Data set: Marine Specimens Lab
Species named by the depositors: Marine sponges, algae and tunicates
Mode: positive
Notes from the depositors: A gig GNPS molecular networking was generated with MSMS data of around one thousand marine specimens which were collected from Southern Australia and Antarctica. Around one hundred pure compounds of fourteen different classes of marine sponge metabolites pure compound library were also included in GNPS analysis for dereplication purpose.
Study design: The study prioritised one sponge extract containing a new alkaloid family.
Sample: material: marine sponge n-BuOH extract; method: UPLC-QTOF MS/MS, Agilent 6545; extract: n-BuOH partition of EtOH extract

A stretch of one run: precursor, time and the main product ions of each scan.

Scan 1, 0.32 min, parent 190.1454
<pre>
55.0022/45
55.9173/90
56.9243/36
57.0161/37
58.0468/63
59.0496/12
60.0625/21
67.0066/12
69.9279/100
70.9173/11
70.9359/32
72.9131/16
73.0047/32
73.9146/16
85.0019/28
87.8810/16
100.8830/24
101.8895/12
102.8968/39
103.0052/14
120.0079/14
133.0436/12
</pre>

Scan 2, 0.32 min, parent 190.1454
<pre>
55.9172/55
56.0365/9
57.0159/7
58.0461/33
59.0307/12
59.0540/7
60.0625/26
60.9919/15
61.0081/14
63.0053/15
69.9288/100
70.9347/26
70.9844/13
72.9139/24
75.0238/7
76.0251/10
80.9959/7
85.0015/14
91.0316/13
100.8843/11
101.8885/11
102.8979/13
</pre>

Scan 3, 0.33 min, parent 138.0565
<pre>
51.0074/19
52.0138/8
54.0177/10
56.0327/9
58.9353/8
59.9363/16
60.9324/27
60.9678/100
60.9901/8
62.9300/8
62.9624/18
65.0187/45
66.0121/12
66.0259/34
67.0193/21
76.9020/10
78.0092/48
79.0167/17
80.0241/7
92.0198/20
93.0139/8
93.0276/19
</pre>

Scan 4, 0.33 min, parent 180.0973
<pre>
53.0238/22
56.0325/48
65.0178/49
67.0097/24
69.0242/33
77.0162/16
79.0309/16
80.0247/57
91.0130/17
91.0251/24
92.0203/41
93.0291/25
94.0107/20
94.0226/19
102.9555/15
106.0314/100
108.0143/16
120.0436/62
121.0506/53
124.0012/26
134.0545/20
137.0014/17
</pre>

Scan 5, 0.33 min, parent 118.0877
<pre>
51.0076/15
52.0147/8
55.0362/3
55.9175/22
56.0310/4
56.9244/3
56.9511/4
57.9171/4
58.0473/100
59.0510/10
60.9667/2
65.0165/4
67.0099/5
67.9158/3
71.9076/4
72.9144/28
75.0019/2
77.0151/22
79.0263/2
90.8749/9
106.0310/3
</pre>

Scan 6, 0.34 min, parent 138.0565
<pre>
51.0083/50
52.0147/35
54.0249/5
55.0362/7
58.9349/8
59.9348/14
60.9315/23
60.9670/100
61.9308/11
65.0189/46
66.0124/16
66.0254/19
67.0257/12
78.0105/37
78.9713/7
79.0163/18
80.0253/18
84.0590/5
87.9273/6
92.0200/31
93.0281/22
94.0358/30
</pre>

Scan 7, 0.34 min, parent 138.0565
<pre>
51.0081/34
52.0020/8
52.0166/13
53.0224/27
58.0102/11
58.9349/5
60.9322/19
60.9681/100
60.9922/8
61.9310/6
62.9293/6
65.0203/21
66.0125/9
66.0269/22
67.0304/10
68.0280/6
76.9383/11
78.0108/41
79.0180/14
92.0218/12
93.0292/16
94.0360/14
</pre>

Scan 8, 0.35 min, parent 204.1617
<pre>
54.0255/14
55.0369/60
56.9475/34
57.0167/100
58.0478/33
59.0536/18
60.0619/22
60.9923/13
70.0412/15
70.9902/36
71.0255/9
72.9144/22
75.0206/25
77.0268/15
80.9380/16
88.0493/17
102.9201/10
116.8964/9
117.0739/13
120.0435/9
136.0191/9
144.0325/11
</pre>

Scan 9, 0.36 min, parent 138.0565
<pre>
51.0083/11
52.0015/6
52.0149/12
53.0214/9
60.9313/8
60.9681/100
61.9774/4
62.9623/12
65.0190/19
67.0204/9
74.9140/4
76.9414/7
78.0099/24
78.9349/7
78.9717/3
79.0173/12
84.0528/7
92.0184/6
93.0263/7
94.0398/15
103.8703/3
104.9291/2
</pre>

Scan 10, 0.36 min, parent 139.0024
<pre>
58.0465/3
60.9323/12
60.9676/100
61.9992/4
62.9632/11
79.0126/2
79.0264/2
80.0223/3
81.0358/2
90.9495/2
93.0244/2
</pre>

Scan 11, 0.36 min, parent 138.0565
<pre>
51.0478/8
52.0560/7
53.0640/3
60.9822/12
61.0170/100
61.0427/3
63.0137/13
65.0704/11
66.0780/4
69.0779/3
75.9931/3
78.0735/8
79.0564/3
79.0791/2
80.0870/3
87.9995/5
91.0256/3
92.0961/5
93.1006/9
94.1072/3
</pre>

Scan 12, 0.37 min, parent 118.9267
<pre>
50.0419/4
51.0493/23
55.0471/3
55.9626/100
56.9710/17
58.9828/6
61.0166/3
61.0412/3
63.0562/5
65.0714/8
67.0621/7
72.9736/82
73.9737/6
75.9906/3
77.0771/33
78.0816/3
79.0855/4
90.9487/11
91.0989/6
92.1022/8
92.9462/5
102.1004/3
</pre>

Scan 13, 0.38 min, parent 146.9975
<pre>
50.9934/12
55.9052/44
56.0180/60
57.9033/43
58.0344/43
59.0389/27
60.9787/48
65.0051/16
68.9490/59
70.9093/13
70.9237/16
70.9458/14
71.8961/24
72.9031/55
77.0041/100
78.9919/16
79.0180/21
80.9801/13
91.0188/16
92.0232/12
106.0280/24
120.0429/24
</pre>

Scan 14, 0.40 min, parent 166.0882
<pre>
53.0228/16
54.0253/9
55.0358/11
56.0324/15
58.0473/47
59.0491/9
60.9100/9
61.9077/11
65.0194/36
66.0255/11
67.0366/8
74.0014/10
77.0170/11
78.0099/97
79.0170/23
80.0261/21
90.8737/16
92.0214/100
93.0279/12
94.0366/65
109.0412/20
138.0106/11
</pre>

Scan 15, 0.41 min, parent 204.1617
<pre>
55.0247/83
56.0179/43
57.0038/100
57.0228/21
58.0037/36
58.0341/21
59.0415/14
60.0509/26
67.9824/13
70.9790/43
75.0101/20
80.0146/16
102.9176/44
104.9510/11
115.0224/10
117.0158/10
117.0758/9
118.0056/9
119.9527/43
132.0417/22
133.0515/9
142.0451/10
</pre>

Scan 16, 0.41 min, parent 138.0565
<pre>
51.0078/66
52.0155/80
53.0229/8
53.9222/10
58.0102/21
60.9351/9
60.9689/100
62.9653/12
65.0202/56
66.0127/10
66.0271/17
66.9210/6
67.0213/18
69.0351/7
78.0109/99
78.9755/13
79.0176/56
80.0235/14
81.0319/13
92.0224/16
93.0289/50
94.0373/31
</pre>

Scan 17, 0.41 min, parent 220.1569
<pre>
55.0019/10
58.0486/27
58.9961/30
59.0323/100
60.0630/20
61.0109/41
66.9644/8
71.0283/16
73.0067/20
75.0223/19
82.9883/11
85.0012/9
87.0177/20
88.9981/22
91.0258/8
95.0323/6
96.0512/13
102.0604/9
103.0070/12
103.0633/19
106.0319/7
107.0384/6
</pre>

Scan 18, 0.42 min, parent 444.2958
<pre>
60.0385/14
70.0448/100
71.0296/5
72.0599/16
86.0716/37
87.0729/4
98.0303/11
112.0538/35
115.0516/12
124.0766/4
140.0419/9
152.0611/5
157.0624/10
168.0978/7
169.0829/13
185.1061/9
189.0685/4
194.0726/4
211.0913/46
212.0948/6
228.1109/6
239.0763/5
</pre>

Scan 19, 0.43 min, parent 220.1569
<pre>
55.0259/19
55.9968/6
58.0368/11
58.9846/22
59.0211/100
59.0469/12
60.0531/5
60.9208/10
61.0000/23
71.0202/7
72.9995/15
74.0008/11
75.0135/18
81.9305/14
87.0153/21
88.9920/14
90.0146/10
90.0589/9
100.8993/5
128.0262/9
152.0717/6
166.0534/5
</pre>

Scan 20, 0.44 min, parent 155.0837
<pre>
54.0070/4
54.9898/5
55.0276/4
56.0234/5
65.0103/3
66.0037/6
68.0206/67
69.0267/3
70.0350/5
80.0192/4
81.9951/2
93.0114/4
95.0290/40
96.0325/3
109.0435/100
110.0483/26
111.0568/15
</pre>

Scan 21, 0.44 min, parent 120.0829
<pre>
50.9973/79
54.0154/2
55.9082/2
60.9224/2
60.9834/3
65.0101/8
66.0172/4
67.0021/4
74.9918/5
77.0091/100
78.0133/7
91.0239/17
102.0143/5
103.0213/3
</pre>

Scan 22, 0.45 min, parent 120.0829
<pre>
50.9968/72
65.0099/8
66.0119/3
66.9998/3
74.9946/3
77.0087/100
78.0117/8
91.0221/22
102.0129/7
103.0219/8
118.0317/5
</pre>

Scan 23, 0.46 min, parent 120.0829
<pre>
50.9981/58
52.0008/8
55.9068/7
60.9581/3
65.0102/40
66.0181/17
76.8975/2
77.0097/100
77.1017/2
78.0117/5
80.0177/6
91.0224/28
93.0249/3
93.9984/3
103.0211/12
</pre>

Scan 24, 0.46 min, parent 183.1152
<pre>
54.0084/2
55.0268/2
56.0215/9
68.0205/17
70.0365/7
80.0170/3
82.0333/3
95.0291/18
96.0300/4
109.0438/100
110.0509/38
111.0586/26
112.0645/6
114.0209/3
137.0365/3
155.0445/5
157.0625/4
</pre>

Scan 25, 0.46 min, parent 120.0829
<pre>
49.9908/5
50.9973/43
55.9074/8
60.9595/3
62.9939/6
65.0103/18
66.0150/3
67.0007/4
77.0088/100
78.0103/5
79.0112/2
91.0229/16
92.0258/3
104.0216/2
118.0304/2
</pre>

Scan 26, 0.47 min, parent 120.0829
<pre>
49.9877/5
50.9965/50
52.0032/3
55.9068/2
56.9152/2
57.9049/4
60.9602/3
65.0121/16
66.0120/6
76.0039/5
77.0085/100
78.0121/7
91.0221/19
94.0071/2
102.0119/4
103.0225/2
104.0145/4
118.0295/2
</pre>

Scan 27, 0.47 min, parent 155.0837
<pre>
54.0044/9
54.9911/3
56.0229/6
58.0393/4
68.0206/73
69.0209/3
70.0350/11
71.0344/2
82.0201/2
95.0284/24
97.0430/6
109.0429/100
110.0488/17
111.0383/4
111.0576/22
112.0612/4
138.0338/3
</pre>

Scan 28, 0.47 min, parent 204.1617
<pre>
58.0385/5
59.0214/18
60.0509/6
61.0004/100
70.0351/8
71.0176/17
71.0364/15
84.0145/4
84.9954/28
87.0107/4
88.9911/51
89.0265/18
90.0299/3
90.9973/9
107.9257/5
117.0203/5
170.0554/5
185.0032/4
190.0513/4
</pre>

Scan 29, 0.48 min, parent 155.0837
<pre>
54.0064/7
55.0097/11
56.0217/11
57.0279/8
57.9995/11
66.0049/2
68.0188/100
69.0203/8
70.0334/21
77.0074/6
82.0330/19
83.0307/3
91.8690/10
95.0275/67
96.0327/6
108.0504/6
108.9617/3
109.0420/92
110.0495/45
111.0571/27
112.0474/6
112.0606/11
</pre>

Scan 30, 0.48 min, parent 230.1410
<pre>
50.9969/13
53.0114/6
54.9895/13
55.0249/8
58.0352/10
59.0470/14
60.0529/53
68.0183/7
68.9664/15
69.0031/69
70.0341/11
72.0098/5
72.0483/6
74.0284/6
78.9870/25
81.0028/11
82.9788/19
96.9961/100
97.9969/6
118.0155/12
124.0417/7
142.0456/6
</pre>

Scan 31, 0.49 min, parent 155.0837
<pre>
54.0078/6
55.0137/8
55.9048/2
56.0202/19
59.9039/4
68.0197/60
69.0240/8
70.0203/10
70.0325/6
71.0287/5
76.8965/5
81.0147/9
82.0138/5
82.0330/7
84.0509/11
95.0265/76
97.0446/6
109.0407/100
110.0485/23
111.0553/30
112.0549/7
</pre>

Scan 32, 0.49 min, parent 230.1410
<pre>
53.0074/5
54.9887/24
60.0506/45
66.0160/6
68.0203/8
68.9653/8
69.0037/59
70.0322/11
72.0479/7
78.9847/7
80.0185/7
80.9986/14
82.9801/30
84.0107/6
96.9946/100
97.9961/5
98.0314/6
100.9911/10
126.0522/7
131.8745/6
134.8511/8
136.9578/5
</pre>

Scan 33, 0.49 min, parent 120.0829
<pre>
50.9951/89
51.9999/4
52.9750/8
53.0414/3
60.9821/3
62.9913/3
63.8947/3
65.0082/22
66.9986/5
74.9890/2
77.0067/100
78.0114/13
91.0202/27
102.0138/3
103.0189/2
</pre>

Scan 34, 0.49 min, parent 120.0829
<pre>
49.9873/6
50.9957/65
52.0009/10
63.8959/4
65.0098/22
66.9990/3
68.0045/2
72.9086/2
74.9934/2
77.0087/100
78.0112/11
91.0225/5
92.0273/3
93.0276/3
94.0332/2
102.0110/6
</pre>

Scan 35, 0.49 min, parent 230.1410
<pre>
53.0147/13
54.9895/23
58.0382/15
59.0437/10
60.0525/85
69.0035/85
70.0005/9
70.0339/48
72.0493/11
80.0170/7
82.9814/11
84.0501/10
85.0095/11
94.0339/6
96.9957/100
97.9986/8
105.0352/8
124.9873/6
134.0215/6
143.0017/6
157.1132/11
218.1459/11
</pre>

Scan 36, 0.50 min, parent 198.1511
<pre>
55.0252/14
58.0358/12
67.0244/6
69.0404/11
70.0330/20
72.0484/5
79.0218/8
81.0364/5
82.0420/6
83.0392/21
84.0489/29
90.0124/4
100.0447/5
102.9082/7
103.9067/9
105.9404/5
110.0262/5
128.0348/31
142.0475/5
170.0794/100
170.1939/5
171.0820/5
</pre>

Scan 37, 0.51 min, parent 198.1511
<pre>
55.0270/10
56.0305/4
58.0367/17
67.0236/5
69.0285/5
69.0433/3
70.0359/11
72.0486/5
81.0384/4
82.0331/12
83.0421/14
84.0491/26
85.0525/6
96.0487/11
97.0563/5
100.0425/7
107.9402/5
110.0605/4
128.0358/31
154.0533/4
170.0800/100
171.0841/12
</pre>

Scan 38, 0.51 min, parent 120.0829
<pre>
50.9961/61
53.0104/3
55.9053/7
60.9538/5
60.9818/5
65.0095/14
66.9986/3
72.9083/3
73.9096/3
74.8910/2
74.9912/6
77.0076/100
78.0096/10
91.0214/31
92.8676/6
103.0146/8
118.0306/3
</pre>

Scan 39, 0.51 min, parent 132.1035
<pre>
50.9953/16
53.9129/10
54.9092/6
54.9191/4
55.9064/71
56.0206/5
56.9122/21
58.0371/100
59.0433/16
59.8995/5
60.9548/10
61.0559/16
65.0092/3
68.0181/7
70.9100/9
71.9000/8
72.9065/38
77.0066/14
78.9887/6
80.0157/7
87.8775/5
117.0224/9
</pre>

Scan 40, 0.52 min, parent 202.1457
<pre>
55.9073/4
56.0199/12
57.0054/15
58.0364/100
59.0198/43
59.0416/8
60.0232/7
60.9562/5
68.0211/7
69.0015/8
69.0392/11
70.0342/81
71.0399/17
72.0487/6
86.0633/19
87.0349/6
88.0515/5
88.9892/17
102.0567/14
130.0305/6
142.0513/4
174.0741/16
</pre>

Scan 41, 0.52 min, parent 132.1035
<pre>
55.9044/28
56.9115/19
57.9053/5
58.0346/100
60.0557/7
61.9873/2
63.9817/3
65.0080/23
70.9090/7
72.9033/30
77.0073/9
78.9156/8
79.0199/3
91.0206/5
92.0131/3
93.0341/3
100.8988/2
117.0229/8
</pre>

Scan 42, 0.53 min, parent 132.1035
<pre>
53.9097/6
55.0231/14
55.9026/45
56.9110/36
57.0236/21
58.0339/100
59.0414/15
70.9062/17
70.9229/13
71.8991/10
72.9031/45
77.0037/5
91.0204/2
92.0108/10
100.8952/6
101.8841/7
102.9143/5
117.0226/5
</pre>

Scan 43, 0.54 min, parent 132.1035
<pre>
53.9110/7
54.9228/7
55.9043/94
56.0201/22
56.9127/53
58.0347/100
59.0414/8
60.0126/12
63.9694/27
65.0060/23
67.0221/34
70.9069/7
72.9057/72
76.9011/17
77.0052/18
79.0194/4
91.0213/16
</pre>

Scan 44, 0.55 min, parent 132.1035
<pre>
50.9927/11
55.9036/50
56.9134/17
58.0169/14
58.0353/100
59.0411/13
60.0157/5
63.9650/5
65.0133/4
72.9038/21
77.0011/8
78.0110/2
100.8744/3
101.8879/14
</pre>

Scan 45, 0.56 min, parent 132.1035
<pre>
53.0077/4
54.9154/4
55.9054/65
56.9134/18
58.0356/100
58.9194/3
59.0421/13
60.9783/8
63.9987/7
65.0075/29
66.9963/12
71.8968/5
72.9037/32
74.8876/6
77.0060/35
78.9874/8
87.8686/7
90.0111/12
91.0178/8
94.0075/5
101.8690/16
117.0197/4
</pre>

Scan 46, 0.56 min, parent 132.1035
<pre>
50.9944/16
53.0075/12
54.9869/10
55.0259/4
55.9034/53
56.0184/10
56.9111/51
58.0346/100
59.0356/8
60.0121/2
60.9777/4
61.9810/4
62.9903/10
65.0062/52
68.9484/9
72.9031/33
74.9883/7
77.0058/16
90.0104/7
91.0206/47
102.8921/9
104.0137/4
</pre>

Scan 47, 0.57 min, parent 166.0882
<pre>
58.0336/11
60.9536/6
65.0065/6
67.0085/10
71.0431/8
77.0044/50
78.0037/9
78.9878/6
79.0202/47
81.0230/6
88.8853/5
92.0148/14
93.0315/11
103.0157/16
105.0176/7
106.0279/100
107.0338/22
109.0376/17
112.9108/6
120.0432/53
121.0516/66
122.0598/7
</pre>

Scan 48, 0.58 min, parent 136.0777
<pre>
53.0108/4
54.9881/7
56.0184/6
58.9257/4
60.9572/49
62.9935/5
65.0090/100
66.0015/4
66.0161/15
67.9928/8
76.9937/6
77.0072/37
78.0104/10
79.0230/10
91.0211/47
91.8893/6
92.0225/5
93.0292/3
94.0062/17
107.0146/8
116.0127/6
118.0334/4
</pre>

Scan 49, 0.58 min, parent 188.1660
<pre>
53.0109/6
55.0252/100
56.0273/3
58.0342/3
59.0195/22
60.0500/24
60.9795/4
77.0058/5
80.0151/2
83.0152/16
88.9832/8
95.0244/4
96.9590/3
101.0287/5
128.0671/9
134.0234/2
</pre>

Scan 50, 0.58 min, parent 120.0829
<pre>
50.9949/68
51.9995/3
55.9049/8
58.9237/3
60.9202/3
60.9569/11
63.0690/3
63.9922/3
65.0086/31
66.0169/3
66.9969/9
74.8871/4
77.0072/100
78.0119/14
79.0194/2
91.0214/27
92.0241/4
94.0329/2
103.0170/5
117.0272/2
</pre>

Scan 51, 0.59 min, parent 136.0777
<pre>
50.9960/15
52.0010/5
54.0126/12
54.9909/12
56.9377/4
60.9586/92
65.0094/100
72.9117/7
76.9307/6
77.0080/57
78.0012/6
78.9838/6
79.0263/4
81.0007/6
91.0235/17
92.0202/6
92.9985/7
93.0219/5
94.0090/16
96.0115/5
107.0162/33
117.0230/4
</pre>

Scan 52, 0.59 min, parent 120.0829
<pre>
49.9886/7
50.9968/76
52.0004/5
53.0110/4
60.9588/3
62.9930/2
65.0118/27
67.0021/9
74.9939/4
77.0094/100
78.0123/7
91.0224/24
92.0253/6
93.0219/4
94.0073/4
103.0219/4
104.0179/4
</pre>

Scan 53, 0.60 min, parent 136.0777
<pre>
50.9947/6
53.0103/19
54.9892/5
55.9051/5
57.9038/7
59.9270/12
60.9214/6
60.9579/66
65.0091/100
71.8963/5
72.9080/6
76.9344/6
77.0084/37
78.0067/12
79.0119/16
91.0213/38
92.0237/12
93.0266/8
102.8922/6
107.0149/12
108.0167/20
118.0046/13
</pre>

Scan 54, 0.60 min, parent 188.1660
<pre>
54.0136/2
55.0264/100
56.0294/10
59.0197/21
59.0430/13
60.0530/15
60.9830/6
70.0322/6
70.9811/9
80.0184/14
83.0153/8
84.9262/4
101.0233/5
115.9957/6
</pre>

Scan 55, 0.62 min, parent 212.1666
<pre>
55.0276/17
58.9242/10
67.0244/19
70.0371/55
71.0446/8
77.0084/19
80.0263/13
82.0332/20
83.0400/7
84.0499/100
85.0548/6
93.0391/25
96.0486/7
98.0523/9
110.0590/13
124.0758/8
128.0363/6
133.0503/6
142.0512/9
155.0448/12
184.0994/68
185.0986/10
</pre>

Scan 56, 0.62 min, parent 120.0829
<pre>
50.9959/60
51.9984/7
53.0125/5
55.9046/3
58.9248/4
58.9804/2
60.9580/14
61.9896/4
62.9931/4
65.0100/33
66.9983/4
69.0155/2
77.0086/100
78.0097/8
91.0225/21
92.0233/3
93.0249/2
94.0106/2
102.0138/2
103.0219/9
</pre>

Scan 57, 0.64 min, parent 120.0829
<pre>
49.9859/3
50.9969/56
52.0002/2
54.9921/5
56.9062/3
58.9261/4
60.9595/6
65.0093/28
67.0012/8
77.0088/100
78.0124/11
79.0115/6
80.0142/4
91.0238/13
92.0236/7
94.0089/4
103.0223/7
107.0180/4
</pre>

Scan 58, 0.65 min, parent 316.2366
<pre>
60.0263/5
69.0401/8
70.0375/89
71.0207/5
71.0408/8
82.0343/9
86.0674/100
87.0677/5
88.0087/4
95.0280/5
98.0627/3
99.0149/3
110.0404/5
112.0544/23
113.0556/4
126.0261/5
138.0601/6
144.0650/18
165.1025/5
183.0816/5
186.0889/3
198.0447/3
</pre>

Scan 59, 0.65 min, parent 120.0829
<pre>
50.9977/99
51.9991/2
53.0114/2
55.9084/4
58.9285/2
60.9603/9
61.9866/5
65.0111/24
67.0003/4
74.9930/3
77.0093/100
78.0102/5
80.0192/7
91.0227/17
94.0324/4
102.0114/5
103.0203/3
105.0105/3
106.0377/4
118.0328/8
</pre>

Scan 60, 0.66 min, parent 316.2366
<pre>
57.0454/4
60.0276/13
70.0366/100
71.0389/10
83.0366/10
85.0471/5
86.0666/93
87.0701/11
97.0434/5
98.0292/6
99.0129/7
112.0559/28
113.0378/5
113.0576/6
115.0438/5
116.0369/5
127.0417/4
142.0523/4
144.0667/19
158.0593/8
186.0879/4
249.8702/6
</pre>

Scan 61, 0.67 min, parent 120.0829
<pre>
49.9883/4
50.9971/90
52.0013/5
55.9078/5
60.9578/4
60.9808/6
65.0097/25
66.0224/4
66.9991/13
74.8920/3
77.0083/100
78.0121/5
89.9125/4
91.0234/19
91.8761/2
93.0320/2
117.0214/4
</pre>

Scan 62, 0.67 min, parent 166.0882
<pre>
50.9960/18
53.0081/8
58.0377/26
63.9705/10
66.0653/5
70.0358/11
75.9976/6
77.0081/100
78.0124/10
79.0112/6
79.0236/24
80.0234/6
87.8716/7
90.8716/21
91.0244/31
93.0380/9
95.0436/5
102.0137/7
103.0223/55
104.0237/24
120.0469/7
121.0558/7
</pre>

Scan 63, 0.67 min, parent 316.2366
<pre>
60.0272/8
69.0441/2
70.0363/92
71.0385/10
82.0334/4
86.0653/100
87.0663/5
97.0432/4
98.0473/4
99.0138/4
99.0603/3
112.0554/12
120.0434/5
141.0655/2
144.0666/12
158.0552/14
168.0461/3
169.0604/3
185.9058/2
186.0839/8
293.1718/2
</pre>
